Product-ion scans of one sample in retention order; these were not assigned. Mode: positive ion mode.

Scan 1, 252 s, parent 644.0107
strong (>30%): 644.0121 602.0242
medium (5-30%): 640.9993 640.8409 639.9598 637.9622 619.9606 617.9622 603.0294 582.0270 570.3192 540.0195 519.9937 517.9818 482.2514 455.9865 418.1078 393.9635 393.2080 376.9114 371.9650 343.0717 309.0542 272.9769 255.0934 254.1440 222.1331 219.1274 188.0977 178.1119 177.1135 166.0888 133.0852 125.9896 125.0797

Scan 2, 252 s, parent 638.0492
strong (>30%): 602.0236 177.1133
medium (5-30%): 631.4890 610.8375 603.1605 599.4050 590.3817 582.0523 563.0142 542.0078 517.9988 494.0085 365.0700 309.9475 254.1032 238.1710 231.1567 221.1533 195.1089 175.0959 166.0819 146.0902 134.0841 133.0825 133.0545 131.0678 120.0648 113.0610 102.0620
weak (<5%): 603.0776 576.0511 561.1875 540.0248 437.2168 403.9973 178.1186

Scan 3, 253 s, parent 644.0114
strong (>30%): 644.0081 602.0189 133.0832
medium (5-30%): 639.9716 637.9844 619.9614 617.9564 613.3505 603.0184 599.8484 597.9681 582.1059 569.2980 552.9699 543.0224 540.0015 538.0151 536.6757 518.0194 515.9282 455.9960 360.2552 349.1606 347.1504 325.8456 311.9528 308.9362 269.0410 266.9333 209.9705 195.1462 188.9197 155.1062 146.0930 133.1044 113.0582

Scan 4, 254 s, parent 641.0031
strong (>30%): 602.0245
medium (5-30%): 641.0083 637.9757 630.9885 612.3149 606.0486 603.0299 602.9850 601.9479 599.9443 598.0067 589.0581 585.0284 583.0029 582.0204 577.8075 551.2439 547.7215 543.2487 540.0163 533.9897 520.0134 517.9991 500.9991 482.9651 457.9899 452.8765 452.3036 351.9557 295.1643 292.0002 265.1595 243.0542 232.1291 133.0795
weak (<5%): 606.9122

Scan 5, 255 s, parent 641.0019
strong (>30%): 602.0250
medium (5-30%): 622.0294 603.9888 603.0372 582.0217 579.0627 562.0471 547.6990 539.9718 537.9951 536.7692 529.3929 524.7824 523.2692 513.1597 507.8609 504.3039 470.0611 448.1847 397.8516 326.2169 304.6747 277.0992 243.1443 199.1184 182.9138 178.1060 177.1134 155.0612 136.9158 133.0848
weak (<5%): 518.0901 271.9471

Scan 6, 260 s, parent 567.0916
strong (>30%): 133.0850
medium (5-30%): 565.2810 564.2638 547.3347 530.3044 525.2819 524.3118 490.9669 487.7756 481.2524 480.7928 436.1738 434.7456 404.7958 380.1176 377.4523 340.9545 319.1059 305.6736 305.1571 287.1399 268.8814 254.1399 239.2022 221.1384 177.1109 175.0897 159.9924 159.0978 124.0781 113.0615 102.0648

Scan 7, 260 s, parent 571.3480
strong (>30%): 393.2043 144.0772 133.0832 124.0814
medium (5-30%): 569.3197 542.2195 531.6014 495.1959 471.1427 431.1843 428.2376 425.7459 425.1616 419.2428 366.7695 338.8844 319.8271 314.1117 289.1374 283.1735 269.8264 240.1546 236.0681 229.1904 223.1226 221.1451 200.0968 196.0787 181.0347 177.1156 170.0232 168.1030 157.0412 131.0655 113.0556 102.0630

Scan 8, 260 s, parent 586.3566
strong (>30%): 177.1108 133.0831
medium (5-30%): 559.2905 557.9996 556.8060 521.9478 481.2754 464.0312 450.9342 437.2435 398.2433 393.2107 363.8305 351.2101 350.1578 348.1334 336.1697 327.1929 309.1942 253.1577 222.1073 221.1353 219.1194 188.1019 187.0908 175.0930 170.8966 168.1015 166.0864 164.1006 144.0809 140.0643 136.0699 134.0898 124.0771 116.0726

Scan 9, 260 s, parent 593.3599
strong (>30%): 177.1100 175.0957 133.0837 124.0795
medium (5-30%): 568.3027 567.3118 503.3087 496.9478 494.8864 446.8668 397.2590 393.2419 384.9226 379.0358 375.7077 349.1612 339.0325 328.1992 327.2022 309.1802 266.1656 243.1138 239.1449 231.9896 221.1329 212.1284 178.1069 173.9087 164.1046 155.0924 152.0598 134.0833 113.0596

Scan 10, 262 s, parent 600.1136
strong (>30%): 177.1078 133.0838
medium (5-30%): 598.5121 569.3079 542.7404 541.2451 524.2620 524.0121 507.0090 482.2512 463.0365 452.8300 437.2400 406.9981 383.1664 369.0412 314.1429 306.1580 277.0954 239.1558 221.1376 212.1277 209.8680 199.0880 196.0853 188.0908 175.1008 171.0189 167.0875 155.0956 146.0947 144.0743 140.9853 134.0885 124.0772 115.0767

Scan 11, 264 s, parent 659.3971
strong (>30%): 177.1105 144.0765 133.0834
medium (5-30%): 657.3566 656.0475 640.9991 635.3555 602.0328 551.3096 536.6078 397.2482 395.2285 393.2045 371.2262 353.2172 337.1880 265.1682 254.1383 239.1613 222.1378 221.1384 199.1257 196.0857 192.0389 190.1221 179.0251 178.1089 175.0810 174.0699 170.9008 168.1002 166.0867 159.1000 135.0990 124.0850 102.0684

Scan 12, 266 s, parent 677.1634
strong (>30%): 177.1102 133.0839
medium (5-30%): 569.3132 287.1428 265.1622 254.1398 236.0641 221.1348 210.1148 196.0827 190.1152 188.1006 175.0944 174.0742 168.1038 166.0861 159.0987 155.0980 146.0927 144.0775 134.0851 131.0700 124.0797 113.0556 102.0637
weak (<5%): 507.2802 393.2036 346.8578 317.9507 309.1792 252.1592 239.1474 214.0499 179.0293 118.0952 117.0922

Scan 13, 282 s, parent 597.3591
strong (>30%): 177.1108 133.0842
medium (5-30%): 595.3195 584.3560 560.3352 559.7943 558.0143 534.0840 532.8912 481.2689 460.8407 440.6967 438.9599 399.8493 382.9740 372.8497 347.0393 325.0788 323.9879 317.1935 300.0653 282.7871 251.0754 237.1008 221.1357 218.0972 190.8568 189.0381 174.0765 166.0788 134.0802 132.1015 131.0648 124.0748 102.0636

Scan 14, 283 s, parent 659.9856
strong (>30%): 602.0198 471.2341 168.1022 133.0873
medium (5-30%): 641.5442 640.9960 640.3651 638.9816 622.0352 614.3621 603.0203 602.9533 585.0200 581.3020 580.9648 562.0096 544.7906 539.0399 510.7755 507.7909 485.2889 375.9590 375.1922 361.1630 313.3515 303.0125 232.1661 224.0930 219.1120 199.0922 190.1173 177.1129 175.0936 161.1117 116.0652 111.0851

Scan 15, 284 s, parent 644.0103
strong (>30%): 644.0129 602.0242 133.0824
medium (5-30%): 641.3308 641.0169 637.9991 582.0258 578.9102 541.0318 539.9946 525.2980 501.9947 490.8198 488.6981 473.9270 368.7903 331.1711 327.1872 316.9089 305.1310 300.2332 288.1506 268.0529 254.9058 252.9290 233.0780 221.1418 221.1073 201.0955 196.0444 177.1093 169.0141 145.0191 113.0561 102.9984 102.0637

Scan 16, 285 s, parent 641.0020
strong (>30%): 602.0306 177.1081 133.0842
medium (5-30%): 637.9489 626.3563 623.0060 603.0353 601.9622 586.7886 582.1048 574.9929 569.3141 562.0266 557.2196 543.0384 541.0222 539.6292 526.6619 500.8423 499.0813 493.0184 480.9133 477.1643 464.9369 421.2289 409.0653 325.0328 318.1524 271.9290 221.1391 209.1056 146.0894 121.0463 113.0604 103.0641 102.0645

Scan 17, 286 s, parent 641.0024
strong (>30%): 602.0198
medium (5-30%): 641.0025 637.9573 631.0073 622.0328 619.9602 603.0160 601.9403 600.8647 585.1022 581.2746 562.0063 559.9147 556.9342 556.9043 542.0181 541.0014 538.9677 533.2855 526.3145 515.9710 456.9332 454.2451 438.9124 347.1723 343.2172 331.9610 323.1161 291.9373 283.1704 265.1661 222.0289 194.8522 175.0903 133.0836 102.0669

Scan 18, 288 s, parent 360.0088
strong (>30%): 162.1251
medium (5-30%): 341.2274 320.0815 298.0133 288.9835 283.1111 277.2164 247.0007 245.2180 240.1518 232.0749 228.0985 219.1237 211.1102 202.0354 201.0363 198.9347 180.1365 164.1353 163.1376 163.1131 163.0900 135.1141 115.9574 108.0900 106.0342
weak (<5%): 167.0252 126.1023

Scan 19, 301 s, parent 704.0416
strong (>30%): 644.0135
medium (5-30%): 686.0248 645.0001 644.3869 643.1012 637.9816 624.9722 622.8214 602.0231 591.0232 582.2032 580.0900 574.9574 570.9715 538.2894 521.2632 516.0844 514.9443 482.7769 471.7470 466.9828 462.0141 418.9844 409.1639 358.8498 351.1360 343.3644 325.2260 275.0507 237.1387 236.0733 224.9371 223.1466 185.1258 184.9373 178.9946

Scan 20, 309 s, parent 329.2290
strong (>30%): 329.2284
medium (5-30%): 291.0873 276.1967 266.0327 264.1606 243.0495 232.1154 220.8072 219.0992 209.8835 205.1157 202.8889 175.1467 173.0100
weak (<5%): 195.0375

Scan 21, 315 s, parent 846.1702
strong (>30%): 644.0095
medium (5-30%): 645.0163 644.0818 513.4902 454.9922 225.1480
weak (<5%): 806.7944 789.1108 750.0063 720.9945 695.9942 665.6907 650.9623 646.0287 643.0571 623.0617 622.0565 622.0142 566.1537 561.1404 536.2820 488.1284 460.8961 401.9863 398.7137 363.8268 360.0466 300.9183 238.0601 192.9882 175.9564 170.8457 147.0423

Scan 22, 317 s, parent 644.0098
strong (>30%): 644.0135 602.0216
medium (5-30%): 642.3011 641.0026 603.0930 603.0514 603.0063 588.1766 582.0123 562.9741 531.9872 525.1926 505.6838 495.0547 480.9612 478.0304 470.9833 460.9769 448.2087 430.9955 413.0321 405.2727 402.9196 393.9931 393.9320 392.9669 371.0483 368.0439 353.9555 334.9587 291.8629 288.9746 207.9519 154.0925 146.0025 143.0862

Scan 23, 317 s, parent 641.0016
strong (>30%): 603.0158 602.0178
medium (5-30%): 624.0755 622.0388 604.0048 603.1631 586.0051 576.9474 563.9037 557.1928 557.0379 542.0212 540.0095 539.9517 500.8081 481.4646 480.9963 479.9699 455.9941 445.2521 444.8900 435.2083 430.9488 412.9644 407.0703 384.4559 383.7777 319.9837 293.1739 259.0802 256.9830 196.8996 182.9819 161.0936 133.0804 124.0759

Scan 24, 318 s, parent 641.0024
strong (>30%): 641.0058 602.0230
medium (5-30%): 639.3641 609.1830 608.7718 603.0353 601.9164 599.9639 599.5872 599.0482 583.7850 582.0034 568.0382 564.0228 562.2394 536.1496 518.0773 518.0262 498.9277 492.9884 460.9799 415.9726 409.1883 403.9600 381.2265 375.0501 333.0029 306.0100 291.1795 242.1385 158.8934 129.0668
weak (<5%): 601.9574 567.0820 343.2262

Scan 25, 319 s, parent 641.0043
strong (>30%): 603.0251 602.0222
medium (5-30%): 640.9972 622.0508 617.8428 603.6673 602.9714 601.9695 600.9916 599.9784 582.0235 577.1464 540.6553 540.0009 525.0659 524.8893 523.0461 475.0646 469.0280 449.0497 434.0774 423.2798 420.0783 410.1954 409.1996 395.1418 388.1681 319.1565 205.0703 197.1315 193.9826 191.1418 187.0278 186.8934 176.9255 176.8920

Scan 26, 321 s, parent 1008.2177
strong (>30%): 622.0218
medium (5-30%): 1005.4406 936.1618 864.5807 837.9885 829.0463 820.9119 792.0498 782.2458 776.2548 721.0591 697.9639 695.1879 645.0131 644.0170 643.9751 623.0416 621.2608 612.9188 610.9615 590.6568 576.0530 567.0282 491.9382 441.2419 425.8212 401.9478 398.8269 375.8309 359.0066 345.0885 326.8170 280.7503 178.8891 177.1115 160.0846

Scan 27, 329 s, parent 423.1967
strong (>30%): 423.1990
medium (5-30%): 403.2183 375.0341 359.2239 331.2058 295.1747 293.9625 292.2032 291.2036 288.1577 283.0707 277.0281 256.0823 183.1163 176.8893 169.0468 118.0629 105.0706

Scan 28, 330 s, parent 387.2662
strong (>30%): 343.2043 343.1553 338.8855 323.1204 295.1638 269.8314 268.9973 259.1219 232.9311 232.8471 225.0168 209.0953 195.0006 99.0273
medium (5-30%): 117.9225

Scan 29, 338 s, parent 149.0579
strong (>30%): 105.0318
medium (5-30%): 149.0602 106.0335
weak (<5%): 136.0956

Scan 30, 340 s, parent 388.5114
strong (>30%): 371.2104 353.0666 343.1597 306.9505 297.9839 293.8475 260.0524 214.9805 208.9603 191.1198 177.0933 149.0562 123.1114 105.0313
medium (5-30%): 241.1150 194.1197

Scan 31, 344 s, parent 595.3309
strong (>30%): 353.1679 335.1524 317.1411
medium (5-30%): 595.3345 540.2577 535.1607 452.2255 354.1676 336.1533 335.2083 324.1659 323.1547 318.1577 313.1467 181.0983
weak (<5%): 567.1627 557.2788 549.4965 543.2497 540.2189 511.1465 477.0792 437.8773 437.2095 377.1039 355.1745 351.1995 337.1619 335.1153 326.8685 320.1436 300.9360 261.0778 233.0778 220.1722

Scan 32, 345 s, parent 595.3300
strong (>30%): 353.1614 335.1522 317.1410
medium (5-30%): 595.3295 539.4537 539.2588 475.2371 433.1303 396.1089 354.1625 342.9385 336.1726 336.1528 331.0163 318.1461 314.0754 180.1096 168.8520
weak (<5%): 592.9944 540.2709 517.0337 500.9798 451.0848 430.2117 419.2061 397.0826 323.1522 322.6527 219.2029 189.0430 109.1175

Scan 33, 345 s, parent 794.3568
strong (>30%): 794.3572 735.3466
medium (5-30%): 736.3508 734.3276 729.9332 711.9293 674.2997 649.1842 623.2146 614.2891 556.9431 527.0972 499.9843 494.2449 438.8846 434.2264 358.2080 357.2162 352.2189 323.1537 297.1848 292.2050 238.1749 237.1149 230.8431 220.9998 215.1048 210.1359 206.1419 205.0243 195.1184 176.0595 161.1140 157.0954 155.0870 143.0811

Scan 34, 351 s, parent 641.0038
strong (>30%): 639.2915 602.0248
medium (5-30%): 641.0040 638.0233 637.9361 603.0312 599.3471 598.2655 589.0750 553.1428 540.0026 539.2505 537.9011 505.0739 499.7067 489.1474 465.0938 393.1844 374.1589 362.9889 361.9186 355.1297 337.0975 330.9241 320.0078 309.0695 308.0154 279.2298 278.8030 255.0817 216.0442 214.0444 209.9538 193.1266 159.9343 105.9091

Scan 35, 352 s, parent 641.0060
strong (>30%): 602.0210
medium (5-30%): 639.2963 622.0518 621.9581 615.0543 604.0418 603.0660 603.0038 602.0680 583.0644 567.2361 558.0569 542.0398 538.0127 534.2156 523.6049 523.4667 509.2340 490.0297 466.9803 442.3913 358.3055 357.1150 337.1022 333.1496 311.1815 263.0532 249.1180 238.9163 202.1642 199.0678

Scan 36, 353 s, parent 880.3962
strong (>30%): 880.3900 820.3682
medium (5-30%): 821.3654 810.3846 803.3619 777.1365 761.3564 760.3440 737.0714 701.3251 700.3488 685.1196 669.6630 669.2172 566.1226 524.9931 503.2642 503.0198 482.4915 479.0565 395.9276 382.9970 378.2451 377.9252 337.2489 337.1652 323.1994 277.1118 264.1787 256.2158 246.8766 235.1528 226.1678 196.1180 167.0827 117.0681

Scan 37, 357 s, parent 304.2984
strong (>30%): 304.2957 212.2359
medium (5-30%): 302.2415 259.1680 213.2425 189.1584 176.8889 164.0989 156.1935 147.0774 137.1009 121.0825 119.0822
weak (<5%): 220.1679 215.0279 212.8072

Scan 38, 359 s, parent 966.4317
strong (>30%): 966.4276
medium (5-30%): 923.7498 913.0026 906.4084 906.2230 871.4620 865.9634 847.3958 833.0283 804.9434 794.1125 787.0304 783.0256 728.3432 690.9753 673.6563 667.3268 664.0166 663.8160 606.0278 545.0858 466.2758 462.0425 344.2487 335.1899 331.0139 316.7945 313.2719 300.9717 300.1595 289.8054 262.1745 196.9854 193.0835 189.0896 171.1088

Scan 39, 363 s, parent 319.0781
strong (>30%): 155.0569
medium (5-30%): 317.1377 260.1703 236.1252 221.1197 201.0792 191.0130 167.1417 156.0609 150.0465 145.0620 128.0627 127.0544 103.0515
weak (<5%): 258.9318 253.1038 235.1069 217.1222 175.0197

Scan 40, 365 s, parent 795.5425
strong (>30%): 795.5482
medium (5-30%): 793.6152 765.0697 711.9284 697.9570 689.9338 603.0170 602.0254 591.2144 587.3833 582.3163 570.6804 546.2685 525.6299 520.0032 509.3026 502.1061 480.9199 450.1715 444.2052 406.0931 393.1467 360.9545 357.0976 329.2272 299.9467 299.1919 278.8887 200.1360 188.1023 119.0845
weak (<5%): 793.3555 729.9521 671.8817 654.8812 384.8795

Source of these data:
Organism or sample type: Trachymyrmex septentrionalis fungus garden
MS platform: maXis
Study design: Fungus gardens of the ant Trachymyrmex septentrionalis were extracted and profiled by LC-MS/MS for metabolomics. Samples are numbered fungus garden extracts with no explicit treatment groups, alongside methanol blanks and standard mixes.
Extract: DCM:MeOH 2:1
Method: C18 UHPLC, maXis Q-TOF ESI
Material: fungus garden
Dataset: 20180213 NSF FGA metadata MassIVE
Repository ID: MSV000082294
